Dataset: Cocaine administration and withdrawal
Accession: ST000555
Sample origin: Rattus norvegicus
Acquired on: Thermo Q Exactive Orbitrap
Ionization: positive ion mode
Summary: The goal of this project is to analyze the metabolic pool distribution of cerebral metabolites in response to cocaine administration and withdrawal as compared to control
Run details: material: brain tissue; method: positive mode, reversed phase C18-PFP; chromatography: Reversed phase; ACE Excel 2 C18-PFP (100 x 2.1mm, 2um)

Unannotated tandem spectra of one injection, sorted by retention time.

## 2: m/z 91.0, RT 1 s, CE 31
* 73.2 -> 1.00
* 72.1 -> 0.10
* 59.3 -> 0.02
* 62.0 -> 0.01
* 75.0 -> 0.01

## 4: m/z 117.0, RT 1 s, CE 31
* 59.1 -> 1.00
* 70.1 -> 0.37
* 99.1 -> 0.19
* 75.2 -> 0.07
* 85.1 -> 0.05
* 98.1 -> 0.04
* 88.1 -> 0.04
* 89.1 -> 0.04
* 72.2 -> 0.04
* 71.2 -> 0.03
* 84.1 -> 0.03
* 74.2 -> 0.02
* 100.0 -> 0.02
* 87.2 -> 0.02
* 73.1 -> 0.02

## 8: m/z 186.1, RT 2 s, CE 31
* 170.0 -> 1.00
* 169.1 -> 0.74
* 167.1 -> 0.65
* 110.1 -> 0.33
* 168.3 -> 0.31
* 139.2 -> 0.21
* 142.9 -> 0.21
* 157.2 -> 0.17
* 123.1 -> 0.14
* 120.1 -> 0.13
* 95.1 -> 0.12
* 104.1 -> 0.10
* 151.1 -> 0.09
* 149.1 -> 0.07
* 77.1 -> 0.07
* 158.2 -> 0.05
* 140.1 -> 0.05
* 138.2 -> 0.05
* 125.1 -> 0.05
* 111.2 -> 0.04
* 153.1 -> 0.03
* 97.1 -> 0.03

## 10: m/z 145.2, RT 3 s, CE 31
* 85.1 -> 1.00
* 127.0 -> 0.49
* 103.2 -> 0.07
* 86.1 -> 0.06
* 102.0 -> 0.04
* 117.1 -> 0.01
* 115.1 -> 0.01
* 109.0 -> 0.01
* 99.2 -> 0.01

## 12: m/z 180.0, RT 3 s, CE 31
* 163.1 -> 1.00
* 134.1 -> 0.47
* 133.2 -> 0.45
* 162.0 -> 0.31
* 161.2 -> 0.19
* 151.1 -> 0.19
* 135.2 -> 0.11
* 152.0 -> 0.07
* 132.3 -> 0.06
* 147.0 -> 0.05
* 105.1 -> 0.05
* 148.0 -> 0.04
* 121.3 -> 0.03
* 150.5 -> 0.03
* 137.0 -> 0.03
* 119.2 -> 0.03
* 123.2 -> 0.02
* 138.2 -> 0.02
* 107.2 -> 0.02
* 146.1 -> 0.02
* 120.0 -> 0.02
* 165.1 -> 0.02

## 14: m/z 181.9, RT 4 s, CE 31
* 134.1 -> 1.00
* 133.2 -> 0.50
* 135.1 -> 0.42
* 163.9 -> 0.33
* 163.1 -> 0.17
* 136.1 -> 0.08
* 140.1 -> 0.05
* 165.1 -> 0.04
* 149.0 -> 0.04
* 123.1 -> 0.04
* 105.1 -> 0.03
* 153.1 -> 0.03
* 138.1 -> 0.03
* 139.0 -> 0.03
* 162.0 -> 0.03
* 161.1 -> 0.02
* 154.0 -> 0.02
* 121.1 -> 0.02
* 137.2 -> 0.01
* 95.2 -> 0.01
* 150.0 -> 0.01
* 111.1 -> 0.01

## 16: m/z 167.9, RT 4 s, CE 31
* 150.0 -> 1.00
* 149.1 -> 0.63
* 151.1 -> 0.44
* 139.1 -> 0.40
* 140.2 -> 0.30
* 121.1 -> 0.25
* 123.2 -> 0.24
* 125.3 -> 0.16
* 107.2 -> 0.14
* 122.2 -> 0.10
* 109.2 -> 0.05
* 105.2 -> 0.05
* 111.2 -> 0.05
* 124.2 -> 0.05
* 135.1 -> 0.05
* 131.1 -> 0.04
* 97.2 -> 0.04
* 95.2 -> 0.04
* 81.1 -> 0.04
* 126.2 -> 0.03
* 93.1 -> 0.03
* 141.2 -> 0.02

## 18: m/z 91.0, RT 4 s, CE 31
* 73.1 -> 1.00
* 63.1 -> 0.03
* 59.4 -> 0.03
* 91.2 -> 0.01

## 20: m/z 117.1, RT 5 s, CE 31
* 59.1 -> 1.00
* 70.1 -> 0.17
* 99.1 -> 0.14
* 75.1 -> 0.05
* 85.1 -> 0.04
* 71.1 -> 0.03
* 89.1 -> 0.03
* 72.1 -> 0.03
* 98.1 -> 0.02
* 58.3 -> 0.02
* 74.1 -> 0.01
* 100.1 -> 0.01
* 88.1 -> 0.01
* 84.2 -> 0.01

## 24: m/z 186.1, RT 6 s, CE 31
* 170.1 -> 1.00
* 167.1 -> 0.48
* 169.1 -> 0.47
* 168.3 -> 0.22
* 110.1 -> 0.21
* 143.0 -> 0.16
* 120.1 -> 0.12
* 139.1 -> 0.12
* 104.1 -> 0.09
* 157.1 -> 0.09
* 123.2 -> 0.09
* 95.1 -> 0.09
* 151.2 -> 0.08
* 77.2 -> 0.05
* 149.2 -> 0.04
* 138.4 -> 0.04
* 140.2 -> 0.04
* 141.2 -> 0.04
* 153.1 -> 0.03
* 111.2 -> 0.03
* 125.2 -> 0.02
* 158.2 -> 0.02

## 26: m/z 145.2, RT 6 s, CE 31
* 85.1 -> 1.00
* 127.0 -> 0.47
* 103.2 -> 0.06
* 86.1 -> 0.06
* 102.0 -> 0.03
* 117.1 -> 0.01
* 109.2 -> 0.01

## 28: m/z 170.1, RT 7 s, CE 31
* 141.1 -> 1.00
* 151.1 -> 0.96
* 152.1 -> 0.57
* 142.1 -> 0.30
* 123.1 -> 0.20
* 153.1 -> 0.15
* 124.1 -> 0.12
* 109.2 -> 0.10
* 107.1 -> 0.06
* 133.1 -> 0.05
* 89.2 -> 0.05
* 127.1 -> 0.05
* 125.0 -> 0.04
* 111.2 -> 0.04
* 95.1 -> 0.04
* 143.2 -> 0.03
* 81.2 -> 0.03
* 97.2 -> 0.03
* 99.1 -> 0.02
* 110.2 -> 0.02
* 93.2 -> 0.02
* 120.1 -> 0.02

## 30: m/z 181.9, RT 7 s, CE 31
* 134.1 -> 1.00
* 133.1 -> 0.48
* 135.1 -> 0.41
* 164.0 -> 0.34
* 163.2 -> 0.23
* 136.2 -> 0.05
* 165.1 -> 0.04
* 162.1 -> 0.04
* 123.0 -> 0.04
* 105.0 -> 0.04
* 153.1 -> 0.03
* 149.1 -> 0.03
* 140.1 -> 0.02
* 161.0 -> 0.02
* 139.3 -> 0.02
* 138.2 -> 0.02
* 121.1 -> 0.01
* 154.2 -> 0.01
* 107.2 -> 0.01

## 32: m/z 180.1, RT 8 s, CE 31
* 163.2 -> 1.00
* 134.1 -> 0.52
* 133.1 -> 0.41
* 162.1 -> 0.28
* 161.3 -> 0.18
* 151.1 -> 0.15
* 135.1 -> 0.14
* 105.2 -> 0.07
* 123.2 -> 0.06
* 152.1 -> 0.05
* 132.3 -> 0.05
* 121.2 -> 0.03
* 147.0 -> 0.03
* 165.1 -> 0.03
* 153.2 -> 0.03
* 148.0 -> 0.02
* 119.2 -> 0.02
* 138.3 -> 0.02
* 145.1 -> 0.02
* 137.1 -> 0.02
* 149.0 -> 0.02
* 139.2 -> 0.01

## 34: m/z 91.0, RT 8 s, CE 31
* 73.2 -> 1.00
* 72.4 -> 0.06
* 62.3 -> 0.04
* 75.1 -> 0.02
* 91.1 -> 0.01

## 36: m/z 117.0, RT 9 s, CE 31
* 59.1 -> 1.00
* 70.1 -> 0.26
* 99.1 -> 0.15
* 85.1 -> 0.05
* 75.2 -> 0.04
* 88.3 -> 0.04
* 98.1 -> 0.04
* 72.2 -> 0.03
* 89.2 -> 0.03
* 71.2 -> 0.02
* 84.1 -> 0.02
* 74.2 -> 0.01
* 100.0 -> 0.01

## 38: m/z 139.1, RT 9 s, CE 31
* 121.1 -> 1.00
* 83.1 -> 0.08
* 95.1 -> 0.07
* 93.2 -> 0.04
* 81.1 -> 0.04
* 97.2 -> 0.03
* 111.2 -> 0.03
* 122.2 -> 0.02
* 110.2 -> 0.01

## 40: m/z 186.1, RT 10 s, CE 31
* 170.0 -> 1.00
* 167.1 -> 0.54
* 169.0 -> 0.53
* 168.2 -> 0.24
* 110.2 -> 0.22
* 139.1 -> 0.17
* 143.0 -> 0.15
* 120.0 -> 0.13
* 157.2 -> 0.12
* 123.1 -> 0.11
* 104.2 -> 0.09
* 151.1 -> 0.09
* 95.1 -> 0.08
* 77.1 -> 0.06
* 140.2 -> 0.05
* 111.1 -> 0.04
* 153.1 -> 0.04
* 158.2 -> 0.03
* 138.1 -> 0.03
* 125.1 -> 0.03
* 141.1 -> 0.03
* 142.4 -> 0.02

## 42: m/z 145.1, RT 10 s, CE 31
* 85.1 -> 1.00
* 127.1 -> 0.44
* 86.1 -> 0.06
* 103.1 -> 0.06
* 102.0 -> 0.04
* 126.1 -> 0.03
* 117.1 -> 0.01
* 98.2 -> 0.01

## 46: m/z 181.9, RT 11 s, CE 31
* 134.2 -> 1.00
* 133.1 -> 0.50
* 135.1 -> 0.45
* 164.1 -> 0.41
* 163.3 -> 0.27
* 136.1 -> 0.08
* 149.1 -> 0.05
* 165.1 -> 0.05
* 105.1 -> 0.05
* 153.1 -> 0.04
* 123.1 -> 0.04
* 162.1 -> 0.04
* 138.2 -> 0.03
* 139.1 -> 0.02
* 140.0 -> 0.02
* 121.2 -> 0.02
* 154.1 -> 0.02
* 137.2 -> 0.01
* 161.0 -> 0.01
* 149.9 -> 0.01
* 109.1 -> 0.01
* 145.3 -> 0.01

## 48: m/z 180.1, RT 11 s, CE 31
* 163.1 -> 1.00
* 134.1 -> 0.48
* 133.1 -> 0.36
* 162.0 -> 0.32
* 135.2 -> 0.16
* 151.0 -> 0.13
* 161.1 -> 0.11
* 152.1 -> 0.06
* 105.2 -> 0.05
* 132.2 -> 0.04
* 123.1 -> 0.04
* 147.1 -> 0.04
* 145.2 -> 0.04
* 137.1 -> 0.03
* 121.1 -> 0.03
* 138.2 -> 0.02
* 153.2 -> 0.02
* 120.2 -> 0.02
* 148.0 -> 0.02
* 149.0 -> 0.02
* 165.2 -> 0.02
* 164.2 -> 0.02

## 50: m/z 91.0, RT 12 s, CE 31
* 73.2 -> 1.00
* 72.3 -> 0.14
* 62.3 -> 0.02
* 63.1 -> 0.02
* 75.1 -> 0.01

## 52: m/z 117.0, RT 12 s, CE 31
* 59.1 -> 1.00
* 70.1 -> 0.22
* 99.1 -> 0.13
* 98.1 -> 0.05
* 75.2 -> 0.05
* 89.2 -> 0.03
* 85.1 -> 0.03
* 88.2 -> 0.03
* 72.1 -> 0.03
* 71.2 -> 0.02
* 84.3 -> 0.02
* 100.1 -> 0.02
* 87.2 -> 0.01

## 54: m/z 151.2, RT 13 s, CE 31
* 107.1 -> 1.00
* 123.2 -> 0.60
* 133.1 -> 0.36
* 109.1 -> 0.29
* 131.9 -> 0.22
* 93.2 -> 0.09
* 124.1 -> 0.09
* 122.1 -> 0.07
* 89.2 -> 0.06
* 95.1 -> 0.03
* 105.1 -> 0.03
* 134.2 -> 0.02
* 101.0 -> 0.01
* 91.2 -> 0.01
* 59.2 -> 0.01

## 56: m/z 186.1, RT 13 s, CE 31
* 170.1 -> 1.00
* 167.1 -> 0.51
* 169.0 -> 0.47
* 110.2 -> 0.20
* 142.9 -> 0.19
* 168.2 -> 0.19
* 139.1 -> 0.17
* 120.1 -> 0.13
* 104.0 -> 0.10
* 123.2 -> 0.10
* 95.1 -> 0.10
* 157.3 -> 0.09
* 151.1 -> 0.06
* 77.1 -> 0.06
* 153.1 -> 0.05
* 149.2 -> 0.05
* 140.1 -> 0.04
* 125.2 -> 0.04
* 158.2 -> 0.03
* 138.3 -> 0.03
* 111.1 -> 0.03
* 156.7 -> 0.03

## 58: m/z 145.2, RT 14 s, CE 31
* 85.1 -> 1.00
* 127.1 -> 0.42
* 86.2 -> 0.07
* 103.1 -> 0.07
* 102.0 -> 0.04
* 126.2 -> 0.03
* 99.1 -> 0.01
* 128.2 -> 0.01
* 117.1 -> 0.01

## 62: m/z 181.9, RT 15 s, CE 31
* 134.2 -> 1.00
* 133.1 -> 0.50
* 135.1 -> 0.47
* 164.0 -> 0.34
* 163.3 -> 0.24
* 105.0 -> 0.07
* 136.1 -> 0.06
* 162.1 -> 0.05
* 165.1 -> 0.05
* 153.2 -> 0.05
* 139.1 -> 0.03
* 138.2 -> 0.03
* 149.1 -> 0.03
* 140.2 -> 0.02
* 123.2 -> 0.02
* 161.0 -> 0.02
* 121.2 -> 0.02
* 154.1 -> 0.02
* 150.1 -> 0.02
* 111.1 -> 0.02
* 145.2 -> 0.01
* 137.2 -> 0.01

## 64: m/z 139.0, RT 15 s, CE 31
* 121.1 -> 1.00
* 83.2 -> 0.09
* 95.1 -> 0.07
* 93.1 -> 0.04
* 81.2 -> 0.04
* 111.1 -> 0.03
* 110.1 -> 0.02
* 122.2 -> 0.02
* 120.1 -> 0.02
* 97.1 -> 0.02
* 69.2 -> 0.01

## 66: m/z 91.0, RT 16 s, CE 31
* 73.1 -> 1.00
* 72.4 -> 0.11
* 75.1 -> 0.03
* 62.3 -> 0.02
* 63.2 -> 0.01

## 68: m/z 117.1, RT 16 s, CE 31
* 59.1 -> 1.00
* 70.2 -> 0.13
* 99.1 -> 0.12
* 75.2 -> 0.03
* 89.1 -> 0.03
* 85.1 -> 0.03
* 71.2 -> 0.02
* 98.1 -> 0.02
* 100.2 -> 0.01
* 72.2 -> 0.01
* 84.2 -> 0.01
